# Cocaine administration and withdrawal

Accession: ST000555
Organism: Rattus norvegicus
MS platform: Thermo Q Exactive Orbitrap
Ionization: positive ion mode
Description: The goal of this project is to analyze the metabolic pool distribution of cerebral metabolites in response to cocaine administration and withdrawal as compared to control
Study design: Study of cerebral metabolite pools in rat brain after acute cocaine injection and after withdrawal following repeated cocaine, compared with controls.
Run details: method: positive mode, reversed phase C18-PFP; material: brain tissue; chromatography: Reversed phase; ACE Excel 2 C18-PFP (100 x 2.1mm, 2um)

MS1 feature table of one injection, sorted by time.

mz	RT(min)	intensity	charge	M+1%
443.9	5.77	2.6e4	-	-
677.2	5.77	2.4e4	-	-
391.1	5.78	3.7e4	-	-
905.2	5.78	2.9e4	-	-
300.2	5.79	1.1e5	-	-
315.1	5.79	8.0e4	1	27
307.3	5.79	6.2e4	-	-
363.2	5.79	5.7e4	1	39
881.9	5.79	3.3e4	-	-
566.3	5.79	2.9e4	-	-
345.2	5.79	2.7e4	-	-
334.3	5.79	2.5e4	-	-
274.4	5.79	2.4e4	-	-
200.9	5.80	6.5e4	-	-
282.9	5.80	4.4e4	-	-
314.5	5.80	3.2e4	-	-
794.0	5.80	2.4e4	-	-
946.6	5.80	2.4e4	-	-
462.4	5.81	6.8e4	-	-
165.0	5.81	5.9e4	-	-
288.4	5.81	4.1e4	-	-
145.2	5.82	8.3e4	-	-
332.2	5.82	6.8e4	-	-
169.2	5.82	5.7e4	-	-
196.9	5.82	4.1e4	-	-
798.5	5.82	3.1e4	-	-
233.3	5.82	3.0e4	-	-
333.3	5.82	3.0e4	-	-
797.8	5.83	2.8e4	-	-
85.2	5.83	2.4e4	-	-
370.4	5.83	7.6e4	-	-
375.5	5.83	6.5e4	-	-
689.4	5.83	5.9e4	-	-
192.3	5.83	3.2e4	-	-
307.5	5.83	2.6e4	-	-
599.5	5.84	9.1e4	1	44
614.4	5.84	6.9e4	-	-
870.5	5.84	6.4e4	-	-
642.2	5.84	6.4e4	-	-
633.4	5.84	5.7e4	-	-
730.3	5.84	5.5e4	-	-
634.3	5.84	5.2e4	1	51
897.5	5.84	5.0e4	-	-
632.3	5.84	4.3e4	-	-
602.3	5.84	4.2e4	-	-
405.6	5.84	4.0e4	-	-
673.6	5.84	3.9e4	-	-
466.5	5.84	3.8e4	-	-
736.4	5.84	3.6e4	-	-
239.3	5.84	3.6e4	-	-
880.0	5.84	3.5e4	1	59
551.4	5.84	3.4e4	-	-
911.5	5.84	3.1e4	1	62
637.6	5.84	3.0e4	-	-
358.2	5.84	3.0e4	-	-
582.3	5.84	3.0e4	-	-
479.5	5.84	2.9e4	-	-
657.5	5.84	2.7e4	-	-
629.3	5.84	2.7e4	-	-
676.8	5.84	2.6e4	-	-
452.5	5.84	2.5e4	-	-
136.2	5.84	2.4e4	-	-
719.5	5.84	2.4e4	-	-
685.7	5.84	2.4e4	-	-
598.5	5.85	7.3e4	-	-
825.7	5.85	6.6e4	-	-
556.8	5.85	6.5e4	-	-
671.7	5.85	5.5e4	-	-
641.5	5.85	3.8e4	-	-
597.4	5.85	3.6e4	-	-
675.7	5.85	3.1e4	-	-
461.3	5.85	2.7e4	-	-
410.5	5.85	2.6e4	-	-
485.3	5.85	2.5e4	-	-
815.7	5.86	1.0e5	1	65
377.1	5.86	9.4e4	-	-
375.0	5.86	6.5e4	-	-
160.4	5.86	6.1e4	-	-
408.5	5.86	5.4e4	-	-
284.4	5.86	4.1e4	-	-
793.6	5.86	3.9e4	-	-
467.0	5.86	3.8e4	-	-
703.5	5.86	3.7e4	-	-
406.8	5.86	3.4e4	-	-
402.1	5.86	3.2e4	-	-
374.1	5.86	3.2e4	-	-
583.2	5.86	2.9e4	-	-
909.5	5.86	2.8e4	-	-
865.7	5.86	2.7e4	-	-
631.4	5.86	2.6e4	-	-
829.5	5.86	2.5e4	1	84
821.5	5.86	9.7e4	1	50
416.7	5.86	6.4e4	1	38
640.3	5.86	4.7e4	-	-
350.3	5.86	4.5e4	-	-
921.5	5.86	3.7e4	-	-
210.2	5.86	3.7e4	-	-
903.7	5.86	3.6e4	1	79
794.3	5.86	3.3e4	-	-
758.3	5.86	3.3e4	-	-
